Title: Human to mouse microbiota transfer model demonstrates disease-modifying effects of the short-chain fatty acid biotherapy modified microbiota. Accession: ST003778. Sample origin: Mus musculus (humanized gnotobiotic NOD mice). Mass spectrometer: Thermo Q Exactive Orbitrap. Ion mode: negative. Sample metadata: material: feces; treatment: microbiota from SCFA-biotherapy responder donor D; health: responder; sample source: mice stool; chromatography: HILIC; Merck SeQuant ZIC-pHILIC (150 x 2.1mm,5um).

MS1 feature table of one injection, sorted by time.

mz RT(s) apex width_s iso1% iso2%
177.0665 780 4.5e5 17 - -
713.4718 780 4.3e5 79 - -
121.0405 780 4.3e5 25 - -
189.0028 780 3.4e5 13 - -
213.0876 781 2.2e6 20 - -
325.1002 781 1.5e6 18 - -
365.0124 781 1.3e6 15 - -
96.9695 781 7.7e5 72 - -
273.1206 781 3.9e5 15 - -
243.0175 781 3.4e5 60 - -
350.1120 781 3.2e5 14 - -
258.0727 782 2.8e6 18 12 -
362.1828 782 2.0e6 16 22 -
245.1138 782 1.4e6 49 - -
545.1713 782 9.5e5 19 - -
328.1329 782 8.8e5 18 - -
289.0693 782 8.4e5 16 - -
308.0123 782 7.8e5 16 - -
307.0659 782 4.8e5 37 - -
165.0666 782 4.2e5 41 - -
390.1333 782 4.1e5 38 - -
433.1132 782 3.9e5 18 - -
384.1645 782 3.9e5 16 - -
197.0452 783 3.1e6 21 12 -
242.0408 783 1.7e6 16 - -
242.0665 783 1.4e6 55 - -
492.1826 783 1.2e6 18 - -
282.1089 783 8.4e5 24 - -
228.0509 783 6.6e5 23 - -
239.0765 783 5.5e5 55 - -
125.0356 783 4.8e5 16 - -
232.0931 783 4.5e5 29 - -
405.0048 784 3.9e5 14 - -
229.1301 784 3.8e5 14 - -
280.0908 784 3.3e5 16 - -
190.0935 785 9.6e5 15 - -
145.0615 785 7.5e5 24 - -
258.1085 786 1.6e6 16 - -
280.0549 786 4.7e5 18 - -
539.1027 786 4.4e5 30 - -
493.1864 786 3.7e5 24 - -
161.0563 786 4.5e5 36 - -
222.9146 786 4.2e5 57 - -
319.1147 787 7.9e5 36 - -
201.0878 787 4.8e5 25 - -
182.9965 788 1.3e6 19 - -
234.0612 788 4.3e5 32 - -
202.0718 789 3.0e6 42 9 -
201.0401 790 2.6e6 17 - -
164.0387 790 9.0e5 17 - -
223.0222 790 5.1e5 15 - -
202.0827 790 4.4e5 22 - -
211.0009 790 3.2e5 15 - -
403.1027 791 7.8e5 18 27 -
228.0986 791 3.9e5 17 - -
305.0873 792 2.4e6 26 - -
256.0591 792 8.1e5 15 - -
677.2127 792 7.9e5 17 39 -
296.0868 792 7.4e5 23 - -
293.0447 792 4.8e5 15 - -
209.0452 793 1.5e6 17 - -
725.1918 793 4.7e5 21 38 -
377.1075 793 3.5e5 16 - -
283.0788 793 3.3e5 14 - -
87.0086 793 3.3e5 21 - -
173.0928 794 1.1e6 20 - -
311.0990 794 3.2e5 32 - -
214.0718 795 9.2e5 56 - -
312.0701 795 5.5e5 22 - -
385.0924 796 1.7e6 16 - -
244.0458 796 1.3e6 14 - -
316.5495 796 6.7e5 15 25 -
287.0899 796 5.0e5 25 - -
140.9655 796 4.5e5 84 - -
397.1606 796 4.0e5 23 - -
338.1098 796 3.3e5 18 - -
256.0937 796 5.6e5 31 - -
595.1410 796 3.5e5 17 - -
340.1136 796 3.3e5 32 - -
634.1059 797 1.0e6 16 30 -
411.0573 797 7.2e5 17 - -
229.0824 797 6.6e5 103 - -
229.0350 797 3.3e5 32 - -
201.1242 798 1.1e6 16 - -
113.0354 798 7.6e5 17 - -
426.1263 798 3.4e5 25 - -
221.0122 799 8.2e5 16 - -
196.0603 799 6.1e5 29 - -
386.0947 799 4.6e5 19 - -
174.0769 800 1.8e6 16 - -
304.1033 800 1.4e6 34 - -
593.1499 800 8.0e5 22 33 -
189.0766 801 7.8e5 40 - -
335.1225 801 5.7e5 17 - -
115.0035 801 4.9e5 25 - -
87.0086 801 4.9e5 7 - -
244.1664 801 3.4e5 16 - -
285.0844 802 1.1e6 37 - -
156.9428 802 9.5e5 149 - -
203.0670 803 1.6e6 19 - -
809.2549 803 5.9e5 19 38 -
643.1171 803 5.0e5 15 - -
201.0513 804 3.3e5 20 - -
330.0801 805 1.6e6 23 24 -
137.9864 805 5.5e5 14 - -
247.0820 806 2.3e6 24 - -
295.1033 806 1.7e6 39 13 -
318.1303 806 1.7e6 42 18 -
334.0770 807 1.3e6 37 - -
208.0251 807 5.7e5 21 - -
87.0086 807 5.6e5 8 - -
175.0721 807 5.4e5 19 - -
368.0442 807 4.5e5 22 - -
264.0540 807 4.5e5 36 - -
364.0487 807 1.0e6 23 - -
625.0942 807 7.9e5 17 24 -
279.0961 807 5.3e5 34 - -
312.0437 807 5.0e5 17 - -
194.0323 807 4.5e5 17 - -
321.1678 807 3.8e5 21 - -
288.0837 808 6.1e5 22 - -
253.1302 808 4.4e5 17 - -
235.0458 809 6.6e5 21 - -
418.1459 810 8.6e5 29 - -
234.0439 810 7.5e5 29 - -
366.0454 810 6.2e5 20 - -
224.0199 810 4.7e5 27 - -
226.0831 811 1.1e6 16 - -
306.1060 811 1.1e6 15 - -
271.1296 812 9.5e5 16 - -
329.1468 812 7.3e5 16 - -
355.1487 812 6.5e5 17 - -
220.0822 812 6.4e5 56 - -
236.0571 812 5.0e5 24 - -
941.2954 812 5.0e5 17 - -
345.1418 812 3.6e5 35 - -
94.9804 813 2.0e6 38 - -
159.0660 813 8.6e5 39 - -
563.1393 813 5.7e5 19 35 -
274.0566 813 4.0e5 38 - -
389.1292 813 3.8e5 59 - -
163.0245 814 6.4e5 21 - -
195.0077 814 6.1e5 15 - -
243.0619 814 5.1e5 21 - -
318.0647 814 3.5e5 22 - -
273.1454 815 7.6e5 13 - -
401.0718 815 3.9e5 42 - -
275.1246 816 2.1e6 27 13 -
252.0624 816 1.7e6 27 - -
187.0608 816 1.1e6 43 - -
241.1303 816 7.7e5 24 - -
193.0715 816 7.1e5 32 - -
362.1339 816 6.8e5 16 23 -
324.1170 816 5.4e5 16 - -
191.0669 816 4.3e5 27 - -
185.0122 816 4.0e5 25 - -
363.1664 817 8.3e5 15 20 -
356.1579 817 5.5e5 16 - -
283.1037 817 3.5e5 20 - -
217.0354 817 3.4e5 20 - -
228.0364 818 2.3e6 20 - -
212.0562 818 2.3e6 32 - -
294.0082 818 7.6e5 21 - -
301.1039 819 2.9e6 25 13 -
215.0323 820 6.2e5 20 - -
107.0487 820 5.1e5 17 - -
377.0942 820 4.1e5 12 - -
1073.3373 820 3.5e5 19 - -
294.0698 820 3.3e5 32 - -
206.0417 821 3.8e5 15 - -
125.5274 821 3.8e5 27 - -
377.1190 822 3.5e5 28 - -
299.0405 822 3.5e5 17 - -
167.0587 822 3.3e5 20 - -
250.0446 823 1.1e6 18 - -
346.0554 823 7.8e5 15 - -
174.0406 823 4.4e5 24 - -
536.1645 823 3.3e5 17 - -
355.1131 824 1.5e6 14 - -
154.0181 824 1.3e6 18 - -
333.1309 824 7.7e5 14 - -
358.0550 824 6.2e5 22 - -
267.0505 824 5.6e5 26 - -
123.0692 824 4.1e5 18 - -
182.9965 825 3.3e6 14 - -
272.0887 825 2.3e6 26 13 -
232.0822 825 9.8e5 73 - -
374.1562 825 8.0e5 21 - -
204.0874 825 3.2e5 30 - -
225.0597 826 4.8e5 39 - -
219.0871 826 4.4e5 44 - -
286.1048 827 1.2e6 26 - -
238.0828 827 5.8e5 28 - -
222.0194 827 5.0e5 17 - -
266.0276 827 4.9e5 16 - -
130.0507 827 4.2e5 19 - -
148.0614 827 3.4e5 19 - -
182.0569 828 5.7e5 23 - -
315.0947 828 5.5e5 21 - -
409.1342 828 4.7e5 24 - -
